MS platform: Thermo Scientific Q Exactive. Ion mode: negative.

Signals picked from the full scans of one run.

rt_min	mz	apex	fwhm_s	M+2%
11.24	140.962	1.4e5	9	-
11.25	124.052	2.2e5	2	-
11.25	180.145	1.2e5	3	-
11.26	235.953	2.5e5	12	-
11.26	172.958	1.5e5	14	-
11.26	222.015	1.1e5	24	-
11.27	225.015	3.5e5	15	-
11.27	513.664	2.5e5	21	-
11.27	208.934	1.2e5	12	-
11.28	123.989	1.1e5	34	-
11.29	124.984	1.8e5	28	-
11.30	502.166	1.5e5	18	-
11.32	501.664	3.5e5	20	-
11.32	116.112	3.4e5	1	-
11.32	524.656	2.9e5	14	-
11.32	210.999	1.7e5	53	-
11.32	141.072	1.1e5	3	-
11.32	514.166	1.3e5	20	-
11.33	183.004	1.5e5	71	-
11.34	116.111	3.5e5	5	-
11.39	116.112	3.8e5	4	-
11.39	116.031	3.7e5	6	-
11.42	116.111	3.9e5	4	-
11.42	418.000	1.3e5	35	-
11.43	156.990	6.8e5	68	-
11.45	124.051	2.6e5	1	-
11.46	141.071	1.4e5	5	-
11.47	116.112	3.7e5	2	-
11.47	140.964	1.6e5	2	-
11.48	116.112	4.3e5	2	-
11.48	124.051	3.0e5	6	-
11.48	141.070	1.6e5	3	-
11.51	283.028	1.5e5	21	-
11.51	116.033	3.6e5	3	-
11.52	143.021	1.1e5	50	-
11.53	500.657	1.1e5	11	-
11.53	116.030	3.9e5	3	-
11.54	123.962	3.3e5	2	-
11.54	116.032	4.8e5	3	-
11.54	223.020	1.4e5	38	-
11.55	290.102	3.2e5	6	-
11.55	217.003	8.6e5	23	-
11.55	352.121	4.5e5	6	-
11.55	279.192	1.4e5	6	-
11.55	228.083	1.4e5	7	-
11.57	160.842	5.0e5	1	-
11.57	162.839	4.9e5	1	-
11.57	164.836	1.5e5	1	-
11.57	209.949	1.4e5	2	-
11.58	142.020	5.7e5	63	-
11.58	116.111	5.3e5	3	-
11.58	127.001	1.4e5	41	-
11.59	198.074	6.2e5	26	-
11.59	258.083	2.3e5	18	-
11.60	141.071	1.4e5	2	-
11.61	123.964	5.2e5	3	-
11.61	129.055	2.7e5	230	-
11.61	314.119	2.7e5	4	-
11.61	384.087	1.1e5	3	-
11.62	134.047	3.9e5	84	-
11.62	111.020	2.0e5	53	-
11.62	116.035	2.0e5	3	-
11.63	124.051	7.2e5	2	-
11.63	83.025	5.9e5	37	-
11.63	196.061	4.4e5	9	-
11.63	119.035	2.2e5	40	-
11.63	123.962	8.0e5	3	-
11.63	423.175	3.0e5	9	-
11.63	145.025	1.6e5	5	-
11.64	146.046	7.1e5	3	-
11.64	115.040	5.3e5	104	-
11.64	196.072	1.7e5	5	-
11.64	185.022	1.4e5	5	-
11.64	139.051	1.4e5	5	-
11.64	158.020	1.3e5	6	-
11.64	94.972	1.3e5	48	-
11.65	231.098	9.0e5	5	-
11.65	462.058	6.9e5	5	-
11.65	206.010	4.8e5	23	-
11.65	116.035	4.1e5	3	-
11.65	144.030	3.5e5	8	-
11.65	261.028	2.4e5	5	-
11.65	111.020	2.0e5	2	-
11.65	350.109	1.9e5	6	-
11.65	148.007	1.3e5	6	-
11.65	356.113	1.2e5	4	-
11.65	515.101	1.1e5	4	-
11.65	485.085	3.0e5	5	-
11.66	362.106	6.7e5	5	10
11.66	199.969	4.2e5	7	-
11.66	266.019	1.8e5	19	-
11.66	173.081	1.1e5	6	-
11.66	116.032	8.9e5	1	-
11.66	112.040	2.9e5	11	-
11.66	221.066	2.8e5	5	-
11.66	126.019	1.6e5	8	-
11.67	199.055	1.1e5	11	-
11.67	499.051	5.6e5	6	-
11.67	624.065	2.2e5	5	-
11.67	105.019	1.7e5	7	-
